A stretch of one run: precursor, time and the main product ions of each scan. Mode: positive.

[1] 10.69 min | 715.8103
87.044   11; 117.089   7; 175.133   8; 257.163   9; 302.206   10; 313.192   8; 337.105   13; 389.242   13; 408.257   9; 447.287   10; 583.888   7; 614.721   8; 679.453   8; 712.465   19; 712.971   12; 713.627   8; 714.177   12; 715.820   100

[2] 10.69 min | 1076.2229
87.046   6; 99.077   4; 234.175   3; 365.145   3; 621.439   5; 802.880   4; 1045.532   3; 1047.739   9; 1048.220   15; 1048.740   5; 1052.725   7; 1053.057   4; 1053.213   7; 1054.223   6; 1073.239   9; 1073.745   18; 1074.246   10; 1076.223   100

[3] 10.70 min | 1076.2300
87.043   6; 203.120   3; 417.241   3; 483.334   3; 588.414   3; 822.299   3; 966.611   3; 1046.705   3; 1047.729   8; 1048.226   10; 1048.740   9; 1048.900   3; 1053.219   3; 1073.236   15; 1073.752   25; 1074.141   4; 1074.251   13; 1076.226   100

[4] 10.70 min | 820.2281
99.081   18; 244.178   17; 475.298   17; 565.429   15; 688.614   22; 706.145   23; 706.493   17; 787.047   17; 803.558   24; 806.867   18; 816.056   61; 816.569   32; 816.669   18; 817.018   16; 817.551   25; 817.623   18; 818.585   35; 820.239   100

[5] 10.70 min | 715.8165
81.028   10; 108.084   15; 117.085   9; 157.124   8; 229.139   10; 301.221   8; 380.238   8; 428.279   8; 466.796   9; 554.366   13; 612.411   9; 679.473   9; 712.140   14; 712.468   15; 712.528   8; 712.971   9; 713.819   17; 715.811   100

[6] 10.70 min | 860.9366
87.045   11; 99.081   14; 117.089   6; 467.304   6; 496.323   7; 525.346   8; 583.388   6; 583.892   8; 612.917   6; 756.512   6; 802.890   7; 803.216   13; 803.553   10; 858.580   8; 858.650   9; 858.922   7; 859.273   22; 860.927   100

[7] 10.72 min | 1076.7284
87.043   6; 117.092   5; 233.169   4; 319.226   3; 449.277   2; 828.582   3; 861.275   3; 916.668   3; 1047.714   5; 1048.227   6; 1048.735   6; 1049.214   5; 1053.210   3; 1053.712   4; 1073.244   15; 1073.751   9; 1074.270   12; 1076.730   100

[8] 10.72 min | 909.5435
101.065   7; 226.950   13; 362.679   7; 388.951   6; 537.222   30; 538.238   11; 555.239   13; 582.223   13; 613.247   8; 614.242   8; 631.250   29; 632.255   26; 706.149   7; 706.765   6; 863.571   11; 906.649   15; 907.624   20; 909.553   100

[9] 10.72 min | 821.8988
87.044   32; 200.121   22; 203.129   33; 244.265   18; 313.199   16; 316.211   16; 786.534   21; 787.043   16; 797.547   17; 802.517   16; 802.893   36; 803.222   22; 803.552   17; 818.239   17; 818.652   19; 819.896   68; 820.017   17; 820.222   100

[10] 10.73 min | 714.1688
87.044   78; 99.077   53; 117.083   40; 175.136   46; 215.149   45; 233.180   35; 302.210   45; 311.224   37; 409.265   34; 496.830   53; 503.312   35; 621.420   55; 711.250   37; 711.466   56; 711.821   54; 712.166   45; 712.476   100; 714.160   88

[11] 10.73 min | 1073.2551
87.044   100; 99.075   28; 115.070   22; 159.134   23; 203.130   33; 233.171   19; 284.713   19; 505.344   22; 683.466   18; 851.564   23; 893.626   21; 988.642   32; 1024.706   19; 1053.212   20; 1053.739   22; 1070.737   20; 1071.208   19; 1073.260   33

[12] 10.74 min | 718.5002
87.043   16; 117.089   13; 175.129   11; 200.120   12; 203.134   10; 244.167   12; 337.102   11; 409.251   11; 447.291   13; 496.331   15; 603.782   11; 680.459   10; 709.985   10; 715.484   86; 715.813   100; 716.147   48; 716.479   35; 716.835   12

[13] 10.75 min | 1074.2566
87.043   100; 99.080   38; 117.091   17; 175.134   19; 337.102   22; 406.800   17; 487.327   19; 589.316   23; 591.374   22; 679.476   19; 747.498   17; 989.648   17; 1010.833   18; 1052.720   30; 1065.570   20; 1068.838   17; 1070.791   18; 1074.263   86

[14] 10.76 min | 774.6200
244.163   9; 371.251   8; 663.980   8; 706.490   9; 706.631   100; 707.638   51; 708.636   14; 725.494   20; 725.838   14; 728.612   10; 749.502   9; 768.833   9; 770.612   15; 771.532   14; 771.611   13; 772.523   11; 772.622   11; 772.871   10

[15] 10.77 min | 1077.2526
87.042   5; 313.195   4; 447.299   4; 679.468   4; 1048.742   5; 1052.712   7; 1053.219   4; 1073.262   6; 1073.747   14; 1074.263   13; 1074.772   17; 1075.275   10; 1075.727   89; 1077.245   100

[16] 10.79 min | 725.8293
81.029   2; 87.043   5; 117.090   5; 157.123   2; 244.163   2; 389.246   2; 496.331   2; 583.397   2; 621.415   2; 685.432   9; 686.445   4; 706.157   4; 723.156   4; 723.498   7; 723.845   11; 724.180   11; 724.251   2; 725.831   100

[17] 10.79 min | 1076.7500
87.043   8; 99.079   2; 226.947   3; 261.164   3; 337.100   4; 621.427   4; 680.460   4; 795.547   2; 803.221   2; 1047.737   3; 1052.736   4; 1053.248   3; 1053.723   3; 1073.266   14; 1073.737   10; 1074.248   14; 1074.778   9; 1076.743   100

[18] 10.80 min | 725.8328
81.031   2; 87.044   5; 117.090   3; 175.132   3; 186.125   3; 215.146   2; 325.219   2; 447.291   2; 467.305   2; 679.451   2; 685.432   7; 686.440   3; 722.520   2; 723.162   4; 723.507   6; 723.837   9; 724.178   6; 725.832   100

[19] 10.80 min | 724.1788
87.044   44; 101.096   21; 117.088   28; 305.875   21; 389.244   21; 438.289   25; 467.308   29; 496.330   37; 496.831   24; 505.331   21; 563.372   18; 583.396   19; 621.416   19; 679.460   19; 685.436   100; 686.440   21; 706.485   23; 724.183   49

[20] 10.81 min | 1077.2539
81.030   2; 87.044   7; 117.093   4; 157.106   3; 563.378   3; 679.467   3; 737.528   3; 1027.695   3; 1048.250   3; 1052.722   3; 1053.221   3; 1073.252   7; 1073.753   5; 1074.264   10; 1074.767   6; 1075.279   6; 1075.722   43; 1077.248   100

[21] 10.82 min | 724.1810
87.044   37; 117.090   59; 200.122   25; 215.146   29; 247.833   27; 273.179   31; 363.914   25; 389.252   43; 438.289   46; 447.294   30; 467.309   59; 505.331   41; 621.422   31; 679.457   48; 685.432   80; 686.427   32; 721.484   29; 724.178   100

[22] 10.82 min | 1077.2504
87.045   3; 117.088   3; 157.122   3; 200.119   4; 337.101   3; 564.401   3; 737.508   4; 853.570   3; 911.630   3; 1027.710   4; 1053.214   3; 1073.267   5; 1073.750   7; 1074.263   13; 1074.762   11; 1075.250   6; 1075.728   48; 1077.248   100

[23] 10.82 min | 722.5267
81.031   52; 87.043   81; 99.079   66; 117.089   76; 175.130   72; 186.123   62; 305.874   57; 363.912   62; 389.246   71; 438.290   53; 467.316   77; 496.332   67; 505.338   76; 563.380   53; 621.415   51; 679.458   88; 685.437   100; 719.997   80

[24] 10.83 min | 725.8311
99.081   2; 117.090   3; 186.122   3; 215.145   2; 383.262   2; 409.265   2; 438.290   2; 447.293   3; 467.310   2; 496.334   2; 679.458   3; 685.431   5; 686.436   2; 723.167   2; 723.500   3; 723.843   9; 724.179   7; 725.831   100

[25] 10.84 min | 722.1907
99.080   74; 117.089   54; 157.120   56; 175.131   75; 305.873   72; 306.205   48; 331.213   58; 380.244   52; 389.250   67; 409.270   57; 438.287   52; 447.293   70; 467.310   58; 505.338   52; 563.378   57; 621.421   74; 685.434   100; 719.493   91

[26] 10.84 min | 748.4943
133.086   7; 615.582   7; 676.581   8; 677.584   12; 724.820   7; 725.141   13; 725.499   67; 725.833   100; 726.169   56; 726.493   19; 744.503   10; 744.839   20; 744.879   11; 745.172   9; 745.588   7; 745.833   7; 746.637   12; 748.497   21

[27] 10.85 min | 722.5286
81.029   49; 87.045   66; 117.090   100; 186.124   55; 215.147   77; 247.830   44; 267.176   42; 344.900   47; 389.255   52; 409.264   51; 438.287   61; 447.292   84; 467.312   44; 505.335   60; 525.353   57; 563.376   54; 621.420   63; 679.463   69

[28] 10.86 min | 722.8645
87.044   64; 117.090   85; 175.132   56; 186.126   57; 244.164   65; 267.174   64; 305.870   61; 325.222   100; 364.250   76; 409.267   66; 438.295   56; 447.289   63; 467.306   57; 496.331   59; 496.832   67; 505.336   59; 563.381   81; 685.433   86

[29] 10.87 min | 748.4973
389.249   8; 615.587   8; 676.595   8; 697.860   8; 724.818   10; 725.141   14; 725.417   11; 725.495   78; 725.832   100; 726.168   65; 726.501   40; 726.830   8; 744.504   21; 744.833   16; 745.186   24; 745.518   19; 746.833   9; 748.498   16

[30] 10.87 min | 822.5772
81.030   9; 87.044   11; 615.589   5; 685.440   8; 757.521   5; 786.548   7; 803.167   7; 803.211   8; 803.548   5; 806.220   6; 806.896   8; 819.711   7; 819.901   24; 820.225   23; 820.575   26; 820.918   19; 821.025   8; 822.571   100

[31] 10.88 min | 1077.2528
117.095   2; 230.110   2; 563.373   2; 621.412   3; 679.461   2; 737.516   2; 795.539   2; 853.602   3; 911.624   2; 969.651   2; 1073.264   3; 1073.739   2; 1074.277   11; 1074.696   2; 1074.770   11; 1075.277   9; 1075.723   10; 1077.252   100

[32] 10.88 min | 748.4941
175.130   6; 337.100   8; 615.582   10; 616.565   7; 724.813   11; 725.498   100; 725.829   74; 726.168   29; 726.501   35; 726.828   11; 730.818   6; 732.829   6; 744.504   16; 744.833   15; 745.186   22; 745.504   12; 745.591   6; 746.570   9

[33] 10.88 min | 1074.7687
87.043   17; 99.081   26; 115.073   15; 117.088   17; 484.879   16; 505.344   17; 564.363   20; 622.435   19; 679.464   26; 737.501   37; 738.510   16; 795.545   35; 853.584   27; 911.622   28; 969.672   26; 1053.238   19; 1072.755   17; 1074.778   100

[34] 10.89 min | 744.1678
87.042   11; 157.125   10; 200.122   11; 244.164   11; 337.107   11; 365.133   16; 676.586   14; 677.605   18; 724.816   11; 725.498   100; 725.829   90; 726.169   76; 726.511   16; 740.009   11; 741.475   16; 742.469   9; 742.533   11; 744.167   69

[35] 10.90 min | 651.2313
337.104   100; 338.110   17; 648.438   11

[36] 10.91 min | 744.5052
87.044   26; 117.088   8; 226.952   9; 229.142   9; 337.101   14; 436.281   8; 609.918   9; 676.592   13; 677.586   8; 725.497   89; 725.829   100; 726.165   89; 726.501   20; 726.824   11; 741.991   9; 742.506   39; 742.846   37; 744.506   100

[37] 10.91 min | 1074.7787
117.092   13; 175.131   10; 291.212   11; 331.214   11; 505.330   24; 621.418   13; 679.461   12; 680.475   10; 737.513   17; 795.542   39; 853.584   21; 854.584   17; 911.613   9; 912.623   18; 969.681   11; 1053.240   11; 1073.236   11; 1074.773   100

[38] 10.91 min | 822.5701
175.128   8; 424.786   5; 496.348   8; 554.371   6; 561.377   6; 615.575   7; 641.441   7; 725.833   5; 726.167   7; 803.585   7; 818.568   7; 819.896   9; 820.232   9; 820.373   6; 820.571   21; 820.674   6; 820.913   15; 822.568   100

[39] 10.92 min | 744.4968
87.043   8; 117.093   6; 145.081   6; 350.206   6; 524.333   6; 677.593   6; 725.495   64; 725.828   81; 726.093   6; 726.163   56; 726.499   31; 726.835   13; 741.505   9; 741.623   6; 741.989   6; 742.496   14; 742.860   15; 744.500   100

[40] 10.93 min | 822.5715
87.042   8; 99.080   6; 363.914   7; 447.295   6; 496.322   5; 525.844   5; 554.873   7; 615.567   5; 670.460   8; 679.466   4; 785.519   4; 819.251   6; 819.910   6; 820.237   5; 820.570   18; 820.919   19; 821.050   11; 822.571   100

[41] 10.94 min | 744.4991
87.043   20; 101.099   5; 117.089   9; 145.090   6; 200.118   9; 287.169   5; 302.204   6; 443.764   5; 725.496   62; 725.833   71; 726.168   47; 726.503   12; 726.847   6; 727.185   7; 741.491   6; 742.514   28; 742.847   28; 744.499   100

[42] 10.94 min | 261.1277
90.980   4; 178.111   3; 204.022   3; 245.162   3; 261.127   100

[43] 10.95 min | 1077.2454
87.043   2; 99.079   2; 117.088   1; 157.126   1; 563.373   2; 621.421   2; 679.465   2; 795.530   2; 853.586   3; 854.588   2; 911.631   4; 969.670   2; 1074.274   10; 1074.780   9; 1075.272   6; 1075.624   2; 1075.703   2; 1077.249   100

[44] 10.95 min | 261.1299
90.975   100; 149.068   51; 219.086   30

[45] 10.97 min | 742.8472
81.013   18; 81.031   20; 87.042   35; 158.966   17; 200.114   20; 313.201   18; 420.273   20; 524.335   17; 670.444   18; 725.161   18; 725.510   81; 725.834   78; 726.160   17; 737.498   16; 739.281   17; 740.824   17; 740.856   20; 742.851   100

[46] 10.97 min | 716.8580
99.080   67; 117.092   93; 157.123   57; 175.134   57; 247.827   100; 273.185   62; 389.251   44; 409.268   54; 447.292   45; 467.810   55; 496.332   74; 496.839   45; 505.334   67; 525.351   93; 554.373   51; 563.378   44; 621.421   53; 679.462   44

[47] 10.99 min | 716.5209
99.079   53; 157.120   55; 175.130   41; 186.123   42; 247.830   85; 267.179   81; 286.855   41; 325.221   45; 380.243   42; 389.253   41; 409.266   67; 438.792   60; 447.293   100; 467.311   65; 496.329   50; 496.830   57; 505.341   43; 525.354   55

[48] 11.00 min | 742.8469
81.031   16; 87.043   18; 101.094   17; 203.128   13; 258.162   15; 326.210   13; 359.211   13; 503.319   15; 591.369   19; 725.509   51; 725.834   58; 735.301   14; 738.758   16; 739.213   14; 739.866   19; 740.820   14; 741.189   19; 742.845   100

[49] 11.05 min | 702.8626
90.976   23; 129.064   7; 158.963   39; 226.952   99; 227.953   15; 294.937   14; 362.924   39; 430.908   100; 431.920   6; 432.844   5; 494.962   5; 498.312   4; 498.906   20; 566.889   14; 567.883   6; 634.386   5; 634.883   5; 699.482   13

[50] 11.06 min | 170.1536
111.113   14; 128.144   33; 128.987   4; 158.024   6; 170.151   100

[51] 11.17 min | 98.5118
77.998   12; 80.975   4; 82.894   7; 86.005   4; 87.003   100; 90.948   12; 96.009   75; 97.009   31

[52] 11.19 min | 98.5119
74.938   5; 78.001   10; 86.005   7; 87.004   87; 88.008   7; 90.948   13; 96.009   100; 97.008   13

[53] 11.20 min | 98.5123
80.977   8; 82.997   5; 87.004   100; 88.004   12; 88.026   5; 90.949   16; 95.016   4; 96.009   95; 97.009   16

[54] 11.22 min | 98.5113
77.998   16; 86.007   9; 87.004   68; 88.005   6; 96.009   100; 97.010   11

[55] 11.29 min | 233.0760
105.036   19; 106.039   13; 136.936   7; 162.900   8; 168.917   7; 170.912   17; 184.987   7; 188.925   26; 193.930   11; 201.924   7; 208.936   7; 209.068   12; 209.941   20; 211.939   55; 215.022   9; 220.919   8; 229.948   13; 233.078   100

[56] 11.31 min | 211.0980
84.960   5; 105.032   55; 137.099   6; 149.060   100; 150.062   8; 152.108   5; 155.097   6; 162.899   4; 170.912   10; 175.919   7; 183.903   5; 186.964   10; 188.924   27; 190.947   5; 192.930   9; 193.931   7; 197.019   5; 206.937   13

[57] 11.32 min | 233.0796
105.034   12; 162.898   6; 167.949   6; 170.048   7; 170.912   9; 180.907   7; 191.943   10; 193.927   5; 194.913   6; 209.941   9; 210.071   6; 210.926   6; 211.938   23; 215.026   12; 218.068   13; 219.034   7; 226.855   6; 233.078   100

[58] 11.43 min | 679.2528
85.049   7; 128.006   8; 177.057   10; 337.101   63; 338.106   20; 365.135   100; 366.141   29; 423.167   7; 462.797   10; 503.032   8; 511.757   7; 519.911   7; 524.972   8; 560.101   7; 570.194   7; 601.137   8; 643.131   11; 648.677   7

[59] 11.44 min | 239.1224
105.031   21; 163.073   100; 164.079   16; 168.918   5; 171.921   9; 178.954   8; 179.068   5; 188.928   5; 197.905   6; 204.938   9; 206.935   6; 210.939   7; 211.947   15; 215.937   8; 216.922   9; 216.940   9; 231.947   7; 233.922   12

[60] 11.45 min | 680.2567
111.057   8; 153.093   8; 282.078   9; 337.103   48; 365.132   100; 366.138   59; 366.754   8; 445.670   8; 484.762   9; 537.682   12; 562.737   10; 590.715   13; 618.091   16; 627.741   11; 630.658   11; 632.719   10; 641.721   11; 662.585   8

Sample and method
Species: Homo sapiens
Mass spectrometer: maXis
Run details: material: feces
Dataset: Danone fermentation study
Keywords: fecal, fermentation, fermented foods
